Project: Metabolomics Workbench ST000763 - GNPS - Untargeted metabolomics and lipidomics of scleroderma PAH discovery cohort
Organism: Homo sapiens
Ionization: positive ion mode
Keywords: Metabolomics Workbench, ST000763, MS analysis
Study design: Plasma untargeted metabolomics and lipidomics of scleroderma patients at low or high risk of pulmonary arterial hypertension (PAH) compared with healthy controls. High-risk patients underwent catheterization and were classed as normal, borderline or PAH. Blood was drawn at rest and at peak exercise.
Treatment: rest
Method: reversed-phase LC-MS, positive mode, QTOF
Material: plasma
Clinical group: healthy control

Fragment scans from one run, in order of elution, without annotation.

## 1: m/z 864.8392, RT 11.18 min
strong:
563.5421 / 565.5514 / 577.5175 / 591.5690
medium:
579.5298 / 593.5856 / 847.8042

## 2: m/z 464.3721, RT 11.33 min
strong:
74.0981 / 343.0157 / 464.3708
medium:
88.1137 / 341.0235 / 342.0185 / 429.1001 / 431.0861 / 447.1116 / 447.1304

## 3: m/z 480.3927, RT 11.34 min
strong:
88.1123 / 89.1170 / 480.3970
medium:
102.1342 / 344.9286 / 372.9731 / 445.3721 / 463.3636
weak:
88.0772 / 223.0686

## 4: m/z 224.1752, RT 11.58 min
strong:
122.9422 / 163.9689 / 224.1767
medium:
107.9662 / 123.9645 / 150.0262 / 164.1197 / 164.9907 / 182.1305 / 182.9795

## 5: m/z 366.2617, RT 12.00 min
strong:
88.1132 / 279.0938
medium:
201.0460 / 223.1055 / 366.2572

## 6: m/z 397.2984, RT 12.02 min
strong:
276.9434 / 336.9691 / 397.3018
medium:
88.1136 / 128.9518 / 232.9640 / 258.9397 / 337.1736 / 355.2018 / 379.1993

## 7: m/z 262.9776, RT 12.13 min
strong:
104.9930 / 180.9770 / 203.1082
medium:
101.9510 / 142.9698 / 162.0040 / 203.0639 / 204.9811 / 218.9461 / 221.0899

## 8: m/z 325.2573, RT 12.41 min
strong:
88.1136 / 264.9872 / 325.2602
medium:
84.0835 / 223.1074 / 224.1083 / 238.1566 / 242.1863 / 266.1930 / 283.1738

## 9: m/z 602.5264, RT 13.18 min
strong:
88.1132
medium:
88.0771 / 525.2151 / 542.2448 / 555.2636

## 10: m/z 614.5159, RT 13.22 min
strong:
614.5132
medium:
100.1134 / 281.0155 / 563.3414 / 579.3720 / 597.3864
weak:
266.9951 / 295.0305 / 309.0471 / 549.3311

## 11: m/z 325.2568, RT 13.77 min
strong:
88.1135 / 264.9861
medium:
84.0809 / 208.1682 / 223.1073 / 224.1080 / 238.1554 / 242.1612 / 265.0248 / 283.1820

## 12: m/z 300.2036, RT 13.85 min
strong:
180.9774 / 283.1743 / 300.2016
medium:
88.1136 / 130.9373 / 133.0852 / 177.1125 / 187.0013 / 239.9242 / 240.0161

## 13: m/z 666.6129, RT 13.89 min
strong:
369.3525 / 666.6168
weak:
631.5290

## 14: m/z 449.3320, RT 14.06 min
strong:
59.0628
medium:
389.0025
weak:
88.1134 / 389.0510

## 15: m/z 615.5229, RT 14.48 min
strong:
615.5186
medium:
100.1137 / 282.0149 / 564.3500 / 580.3788 / 598.3839
weak:
101.1172 / 281.0165 / 310.0446 / 537.1797

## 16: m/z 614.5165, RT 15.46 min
strong:
614.5161
medium:
100.1132 / 281.0159 / 563.3429 / 579.3784
weak:
252.9820 / 267.0008 / 295.0318 / 597.3821 / 597.4584

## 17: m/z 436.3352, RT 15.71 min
strong:
149.0239 / 263.0545 / 271.9766 / 391.2819
medium:
88.1138 / 167.0343 / 213.9337 / 315.9967 / 348.0251 / 353.1956

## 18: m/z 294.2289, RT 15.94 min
strong:
100.1135 / 113.9525 / 131.9611 / 161.0966 / 174.0072 / 203.1053 / 221.1174 / 234.0613 / 277.1793
medium:
211.1517

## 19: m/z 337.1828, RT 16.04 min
strong:
104.9903 / 128.9535 / 216.9499 / 254.1494 / 254.9812 / 276.9503 / 276.9772 / 279.0942 / 295.2158
medium:
218.9436

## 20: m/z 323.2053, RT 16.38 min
strong:
262.9818 / 323.2092
medium:
98.9760 / 104.9934 / 158.9689 / 159.0344 / 203.0274
weak:
240.1703 / 278.9216

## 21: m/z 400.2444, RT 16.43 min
strong:
88.1140 / 400.2502
medium:
74.0990 / 88.0761 / 128.9534 / 279.9297 / 339.9648 / 339.9908
weak:
220.9221 / 383.2769

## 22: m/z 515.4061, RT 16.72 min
strong:
143.0155 / 437.2137 / 455.2281 / 515.4125
medium:
100.1146 / 329.2150
weak:
88.1148 / 115.0238 / 263.0528 / 414.2612

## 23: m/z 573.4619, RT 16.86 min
strong:
573.4684
medium:
59.0631 / 453.1826 / 513.1818
weak:
490.2426 / 513.1594

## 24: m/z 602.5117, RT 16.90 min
strong:
88.1135 / 602.5034
medium:
88.0767
weak:
525.2209 / 537.2604

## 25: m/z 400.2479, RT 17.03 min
strong:
88.1137 / 400.2477
medium:
74.0979 / 88.0780 / 339.9703
weak:
220.9148

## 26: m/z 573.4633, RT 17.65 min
strong:
59.0631 / 573.4662
weak:
252.9891 / 415.2698 / 453.1924 / 513.2258

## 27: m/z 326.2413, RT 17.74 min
strong:
88.1137 / 181.0125 / 265.9551 / 265.9895 / 326.2385
medium:
107.9658 / 165.0015 / 222.0047 / 266.9790 / 284.1591

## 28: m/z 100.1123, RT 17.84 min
strong:
55.0580 / 83.0879 / 100.1141
weak:
53.0419

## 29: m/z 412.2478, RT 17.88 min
strong:
100.1127 / 412.2479
medium:
83.0872 / 313.1533
weak:
55.0599

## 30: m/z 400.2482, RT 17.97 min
strong:
88.0771 / 88.1136 / 400.2470
medium:
74.0997 / 100.1141 / 271.1529 / 278.8491 / 298.9629 / 339.9621 / 339.9832

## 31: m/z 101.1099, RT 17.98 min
strong:
56.0613 / 84.0916 / 101.1121
medium:
55.0578 / 59.0631
weak:
60.0494 / 83.0885

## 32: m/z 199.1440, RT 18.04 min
strong:
98.9758 / 157.0952 / 157.9751 / 158.0131 / 199.1433
medium:
98.9611 / 116.9473 / 126.9653 / 139.0103 / 180.9729

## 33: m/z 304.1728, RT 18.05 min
strong:
98.9778 / 113.0611 / 243.8806 / 262.9866
medium:
80.9503 / 159.0309 / 183.9541 / 203.0641 / 244.0102 / 287.1510

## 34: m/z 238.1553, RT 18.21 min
strong:
84.0832 / 98.9776 / 136.9184 / 154.0910 / 196.1404 / 196.9198 / 238.1580
medium:
87.0433 / 112.0490 / 137.0695

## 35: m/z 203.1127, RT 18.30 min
strong:
82.9997 / 101.0079 / 143.0212 / 143.0568 / 203.1103
medium:
84.0029 / 101.9504 / 161.0654
weak:
143.0360 / 144.0358

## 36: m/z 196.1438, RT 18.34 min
strong:
69.9654 / 113.9511 / 154.9763 / 196.1433
medium:
54.9370 / 154.1067
